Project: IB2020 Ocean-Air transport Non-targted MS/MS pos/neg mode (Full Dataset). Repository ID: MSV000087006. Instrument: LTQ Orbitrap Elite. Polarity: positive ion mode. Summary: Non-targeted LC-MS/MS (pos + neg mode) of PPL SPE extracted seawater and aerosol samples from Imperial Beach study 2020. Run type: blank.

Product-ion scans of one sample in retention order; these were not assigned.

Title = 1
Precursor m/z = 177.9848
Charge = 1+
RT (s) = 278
mz;rel_int
68.8979;28
85.0871;29
87.9836;30
91.0535;72
116.8571;31
119.0483;100
119.0847;46
144.8603;33
154.9686;57
174.9434;29

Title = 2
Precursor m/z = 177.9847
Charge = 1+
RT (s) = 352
mz;rel_int
53.9614;27
57.9823;31
67.0326;33
85.8628;31
87.9160;30
91.0425;33
91.0535;62
119.0479;100
119.0846;78
139.1629;32
154.9684;61
159.1289;36
160.0743;51
171.0098;34

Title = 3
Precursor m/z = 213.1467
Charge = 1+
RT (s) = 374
mz;rel_int
58.9316;1
58.9962;1
59.9451;1
60.9901;1
71.8911;1
79.8938;1
120.9802;1
123.1040;1
132.9798;1
148.1243;1
185.0956;1
195.1013;2
213.1450;100

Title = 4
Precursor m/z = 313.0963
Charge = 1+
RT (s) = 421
mz;rel_int
65.9588;1
107.0948;2
124.9382;2
148.8694;1
185.0949;3
206.8667;2
231.8612;2
313.0958;100

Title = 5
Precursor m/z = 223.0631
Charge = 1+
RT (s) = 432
mz;rel_int
59.0743;2
62.9480;2
97.9432;3
113.1255;2
124.9159;2
145.0639;2
154.1128;2
163.1121;3
170.9723;2
177.0903;2
177.1271;4
205.0871;4
205.1224;6
205.1600;2
207.0322;7
223.0623;100

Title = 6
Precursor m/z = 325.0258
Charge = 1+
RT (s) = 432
mz;rel_int
59.8981;6
61.9400;6
65.9560;6
65.9591;6
66.9330;6
97.0175;7
102.1102;7
106.1006;10
157.8634;7
230.9671;6
232.9487;6
263.8521;6
266.1824;10
275.0051;7
279.0190;7
297.0300;54
315.0409;100

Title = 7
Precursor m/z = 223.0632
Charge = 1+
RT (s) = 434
mz;rel_int
97.1126;41
122.1092;35
128.1638;39
163.1111;59
177.0907;40
177.1271;84
205.0859;69
205.1217;100

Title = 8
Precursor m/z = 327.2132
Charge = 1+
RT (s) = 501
mz;rel_int
52.9883;1
95.0156;2
98.9834;3
149.9955;1
324.1113;1
327.2116;100

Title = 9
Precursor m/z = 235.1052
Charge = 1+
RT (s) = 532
mz;rel_int
111.0532;21
151.0386;55
152.0419;2
235.1055;100

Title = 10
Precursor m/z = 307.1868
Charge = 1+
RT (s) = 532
mz;rel_int
58.9410;1
78.0630;1
79.9908;1
109.9898;1
185.1357;12
187.7726;1
222.8602;2
235.0973;3
257.8232;1
294.1292;1
297.1056;1
307.1864;100

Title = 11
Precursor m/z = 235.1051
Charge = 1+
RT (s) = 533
mz;rel_int
111.0531;20
151.0385;48
152.0417;2
235.1052;100

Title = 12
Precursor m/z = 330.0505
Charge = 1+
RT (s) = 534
mz;rel_int
289.0230;4
307.0345;54
325.0450;100
330.0503;17

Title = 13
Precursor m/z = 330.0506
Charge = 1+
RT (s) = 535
mz;rel_int
289.0252;4
307.0345;51
325.0451;100
330.0506;16

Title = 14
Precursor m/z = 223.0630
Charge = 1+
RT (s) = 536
mz;rel_int
61.9909;19
87.8852;19
89.0026;20
93.9133;18
96.0790;22
109.0166;24
163.1112;35
167.1043;23
177.0885;41
177.1262;36
189.7974;26
195.1145;44
198.1307;24
205.0852;29
205.1214;66
223.0606;100

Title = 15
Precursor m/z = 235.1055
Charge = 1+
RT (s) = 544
mz;rel_int
111.0531;16
151.0384;44
235.1053;100

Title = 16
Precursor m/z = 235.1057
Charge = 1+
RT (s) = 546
mz;rel_int
111.0530;16
151.0384;45
235.1051;100

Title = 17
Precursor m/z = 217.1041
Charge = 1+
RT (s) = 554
mz;rel_int
55.0631;1
64.0375;1
65.0136;1
67.8892;1
75.9101;1
89.9259;1
105.0324;2
147.1152;1
159.1155;1
175.0754;1
189.0492;1
189.0901;1
189.1254;1
199.0743;1
199.1092;1
217.1038;100

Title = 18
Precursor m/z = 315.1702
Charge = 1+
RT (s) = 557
mz;rel_int
114.9610;5
153.1020;5
154.1082;52
155.1118;4
170.0853;95
171.0888;8
181.0862;3
186.1645;4
315.1702;100

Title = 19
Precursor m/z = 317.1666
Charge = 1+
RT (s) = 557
mz;rel_int
116.9567;3
153.1016;4
154.1079;34
155.1116;3
156.1141;3
170.0850;12
171.0886;5
172.0806;54
183.0813;1
186.1640;3
285.1092;1
317.1672;100

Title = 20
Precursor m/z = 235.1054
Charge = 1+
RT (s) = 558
mz;rel_int
111.0531;18
151.0384;48
235.1052;100

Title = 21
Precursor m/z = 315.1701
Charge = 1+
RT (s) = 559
mz;rel_int
114.9609;3
153.1020;4
154.1081;34
170.0852;65
181.0863;2
186.1644;3
315.1701;100

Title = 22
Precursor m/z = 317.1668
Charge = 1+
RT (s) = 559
mz;rel_int
116.9568;2
117.9630;1
153.1016;4
154.1080;34
155.1118;3
156.1141;3
170.0851;12
171.0886;5
172.0807;51
183.0810;1
186.1643;3
317.1672;100

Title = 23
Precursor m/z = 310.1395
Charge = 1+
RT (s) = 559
mz;rel_int
114.9611;5
115.9669;2
153.1016;29
154.1080;17
169.0787;60
170.0850;34
176.0537;2
186.1639;2
310.1382;100

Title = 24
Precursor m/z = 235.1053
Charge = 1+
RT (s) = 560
mz;rel_int
111.0531;17
151.0385;45
235.1054;100

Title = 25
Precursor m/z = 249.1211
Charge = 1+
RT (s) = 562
mz;rel_int
111.0531;40
151.0378;1
165.0540;33
193.1210;2
203.1053;1
231.1371;2
249.1202;100

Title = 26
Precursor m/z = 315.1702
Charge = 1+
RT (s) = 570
mz;rel_int
114.9608;3
153.1016;4
154.1080;33
170.0851;60
181.0858;2
186.1641;3
187.1115;1
283.1139;2
315.1699;100

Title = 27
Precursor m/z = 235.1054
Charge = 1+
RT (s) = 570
mz;rel_int
111.0531;17
151.0384;47
235.1053;100

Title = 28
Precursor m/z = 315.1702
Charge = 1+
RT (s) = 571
mz;rel_int
114.9607;3
153.1017;4
154.1079;31
170.0849;60
181.0860;1
186.1639;3
187.1108;1
283.1137;2
315.1696;100

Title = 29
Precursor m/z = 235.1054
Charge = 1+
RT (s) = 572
mz;rel_int
111.0530;18
151.0384;49
235.1053;100

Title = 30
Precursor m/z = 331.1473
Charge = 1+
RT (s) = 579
mz;rel_int
114.9607;12
115.9669;4
116.9732;4
154.1074;2
164.0001;2
170.0849;100
181.0860;8
186.1639;2
202.1411;24
331.1470;72
